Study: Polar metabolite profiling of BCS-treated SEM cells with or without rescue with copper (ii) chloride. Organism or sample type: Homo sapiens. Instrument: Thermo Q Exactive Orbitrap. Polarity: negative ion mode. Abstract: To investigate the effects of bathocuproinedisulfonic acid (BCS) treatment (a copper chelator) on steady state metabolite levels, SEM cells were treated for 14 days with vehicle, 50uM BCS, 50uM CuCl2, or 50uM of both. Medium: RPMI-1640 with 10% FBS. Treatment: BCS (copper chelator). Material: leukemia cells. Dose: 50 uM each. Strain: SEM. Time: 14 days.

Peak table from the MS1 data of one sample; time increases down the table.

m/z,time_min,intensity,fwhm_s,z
389.073,7.01,5.1e5,9,-
377.073,7.01,5.0e5,9,-
85.029,7.01,4.9e5,12,-
243.051,7.01,4.9e5,6,-
122.007,7.01,4.8e5,7,-
215.056,7.01,4.7e5,7,-
378.989,7.01,4.6e5,5,-
297.026,7.01,4.2e5,5,-
221.067,7.01,4.2e5,10,-
273.062,7.01,4.2e5,8,-
202.041,7.01,4.1e5,6,-
235.046,7.01,4.1e5,7,-
248.021,7.01,3.8e5,8,-
299.041,7.01,3.4e5,8,-
114.020,7.01,3.2e5,7,-
134.049,7.01,3.1e5,7,-
397.059,7.01,3.1e5,6,-
303.072,7.01,3.0e5,7,-
313.057,7.01,2.8e5,8,-
416.055,7.01,2.8e5,7,-
347.043,7.01,2.5e5,6,-
521.027,7.01,2.5e5,7,-
347.063,7.01,2.3e5,11,-
108.003,7.01,2.3e5,7,-
325.057,7.01,2.1e5,6,-
369.064,7.01,2.1e5,6,-
265.057,7.01,2.0e5,10,-
490.904,7.01,1.8e5,6,-
349.078,7.01,1.7e5,7,-
341.052,7.01,1.6e5,12,-
246.067,7.01,1.5e5,6,-
232.974,7.01,1.3e5,15,-
520.962,7.01,1.2e5,6,-
605.037,7.03,1.7e6,6,1
527.006,7.03,4.5e5,5,1
289.037,7.03,3.8e5,6,-
595.975,7.03,2.1e5,9,-
325.038,7.03,1.8e5,7,-
113.036,7.03,1.5e6,9,-
205.035,7.03,1.3e6,9,-
172.025,7.03,1.1e6,7,-
381.970,7.03,7.3e5,9,-
189.041,7.03,6.0e5,12,-
171.030,7.03,5.4e5,13,-
125.024,7.03,5.2e5,7,-
137.024,7.03,5.1e5,10,-
135.045,7.03,5.1e5,9,-
257.030,7.03,5.0e5,11,-
399.068,7.03,4.5e5,6,-
271.046,7.03,4.2e5,13,-
288.975,7.03,4.0e5,7,-
333.083,7.03,4.0e5,9,-
111.045,7.03,3.9e5,10,-
139.040,7.03,3.6e5,10,-
207.051,7.03,3.6e5,10,-
193.035,7.03,3.2e5,6,-
240.012,7.03,3.1e5,6,-
192.034,7.03,3.0e5,13,-
155.046,7.03,2.8e5,10,-
198.041,7.03,2.5e5,7,-
311.041,7.03,2.5e5,15,-
116.035,7.03,2.5e5,21,-
401.073,7.03,2.4e5,9,-
389.819,7.03,2.3e5,6,-
109.029,7.03,2.2e5,10,-
285.062,7.03,2.2e5,4,-
185.046,7.03,1.9e5,7,-
343.012,7.03,1.8e5,6,-
397.994,7.03,1.8e5,4,-
353.052,7.03,1.6e5,9,-
255.990,7.03,1.5e5,3,-
345.083,7.03,1.5e5,6,-
354.011,7.03,1.5e5,15,-
407.084,7.03,1.4e5,7,-
357.046,7.03,1.3e5,16,-
431.064,7.03,1.3e5,4,-
453.007,7.03,1.1e5,7,-
415.052,7.05,1.4e6,7,-
245.030,7.05,6.1e5,10,-
629.018,7.05,3.4e5,6,1
433.063,7.05,3.2e5,8,-
239.020,7.05,1.9e5,13,-
315.036,7.05,1.4e5,22,-
169.051,7.06,2.0e6,9,1
231.051,7.06,1.1e6,20,1
217.035,7.06,1.0e6,12,-
153.056,7.06,7.4e5,9,-
167.035,7.06,6.5e5,9,-
359.986,7.06,6.2e5,7,-
71.014,7.06,5.4e5,12,-
123.045,7.06,5.1e5,9,-
387.821,7.06,4.2e5,8,-
153.019,7.06,3.9e5,10,-
437.034,7.06,3.6e5,4,-
175.025,7.06,3.6e5,21,-
109.066,7.06,2.8e5,7,-
171.066,7.06,2.5e5,64,-
237.062,7.06,1.9e5,11,-
394.754,7.06,1.9e5,6,-
411.037,7.06,1.8e5,4,-
343.067,7.06,1.8e5,19,-
273.977,7.06,1.7e5,16,-
375.057,7.06,1.7e5,9,-
228.051,7.06,1.6e5,6,-
251.004,7.06,1.6e5,9,-
273.025,7.06,1.5e5,12,-
355.067,7.06,1.5e5,9,-
277.991,7.06,1.5e5,9,-
421.062,7.06,1.2e5,4,-
627.022,7.06,1.0e5,12,-
390.077,7.06,9.8e4,4,-
359.062,7.08,8.3e5,19,1
403.052,7.08,7.1e5,7,-
505.059,7.08,5.2e5,6,1
556.983,7.08,4.0e5,6,1
637.010,7.08,2.8e5,6,1
472.021,7.08,2.6e5,6,-
309.083,7.08,1.6e5,13,-
276.044,7.08,1.4e5,9,-
593.055,7.08,1.3e5,9,-
138.986,7.08,1.7e6,34,-
259.977,7.08,1.0e6,27,-
164.989,7.08,8.2e5,19,-
501.088,7.08,2.7e5,6,1
361.022,7.08,2.6e5,5,-
166.015,7.08,2.4e5,37,-
516.995,7.08,2.3e5,6,-
182.995,7.08,2.2e5,7,-
183.030,7.08,2.1e5,16,-
216.997,7.08,2.1e5,9,-
125.061,7.08,1.8e5,10,-
441.048,7.08,1.6e5,6,-
369.003,7.08,1.5e5,18,-
281.248,7.08,1.5e5,64,-
229.083,7.08,1.5e5,6,-
250.145,7.08,1.4e5,6,-
231.990,7.08,1.4e5,10,-
98.743,7.08,1.3e5,56,-
255.014,7.08,1.1e5,9,-
263.997,7.10,5.9e5,7,-
395.035,7.10,1.6e5,30,-
152.996,7.11,1.8e6,7,-
323.062,7.11,1.5e6,9,1
352.015,7.11,1.1e6,81,-
87.045,7.11,6.2e5,124,-
327.960,7.11,5.9e5,8,1
791.945,7.11,5.9e5,24,-
316.740,7.11,5.7e5,6,-
263.018,7.11,4.0e5,9,-
151.026,7.11,3.8e5,7,-
577.060,7.11,3.6e5,9,-
658.991,7.11,3.4e5,6,1
586.993,7.11,2.5e5,14,1
243.062,7.11,2.2e5,9,-
137.036,7.11,2.0e5,34,-
253.035,7.11,2.0e5,12,-
318.738,7.11,1.9e5,4,-
680.976,7.11,1.8e5,4,-
395.179,7.11,1.8e5,9,-
269.030,7.11,1.4e5,4,-
199.991,7.11,1.4e5,9,-
199.098,7.11,1.3e5,9,-
221.030,7.11,1.2e5,9,-
548.967,7.13,2.6e5,9,-
321.019,7.13,2.1e5,9,-
372.972,7.13,1.6e5,13,-
429.068,7.13,1.2e5,7,-
145.051,7.13,2.8e5,15,-
185.118,7.13,1.7e5,52,-
351.980,7.13,1.5e5,25,-
173.082,7.13,1.4e5,7,-
261.980,7.13,1.4e5,27,-
294.994,7.13,1.3e5,6,-
201.982,7.13,9.9e4,13,-
334.975,7.15,1.2e5,49,-
183.000,7.16,8.8e5,31,-
394.992,7.16,4.8e5,49,-
319.067,7.16,3.4e5,16,-
143.035,7.16,2.8e5,13,-
215.067,7.16,1.6e5,13,-
127.076,7.16,1.5e5,19,-
220.147,7.16,1.5e5,9,-
242.981,7.16,1.0e5,4,-
120.070,7.18,1.3e6,6,-
215.020,7.18,4.7e5,15,-
139.999,7.18,4.2e5,9,-
792.941,7.18,4.1e5,24,-
338.016,7.18,3.8e5,45,-
391.089,7.18,3.2e5,17,-
277.145,7.18,2.1e5,47,-
428.934,7.18,2.0e5,12,-
157.051,7.18,2.0e5,28,-
283.046,7.18,1.9e5,14,-
237.487,7.18,1.9e5,10,-
158.127,7.18,1.8e5,18,-
252.486,7.18,1.5e5,12,-
372.994,7.18,1.2e5,31,-
303.045,7.18,1.2e5,7,-
139.010,7.18,1.1e5,13,-
353.017,7.18,1.1e5,10,-
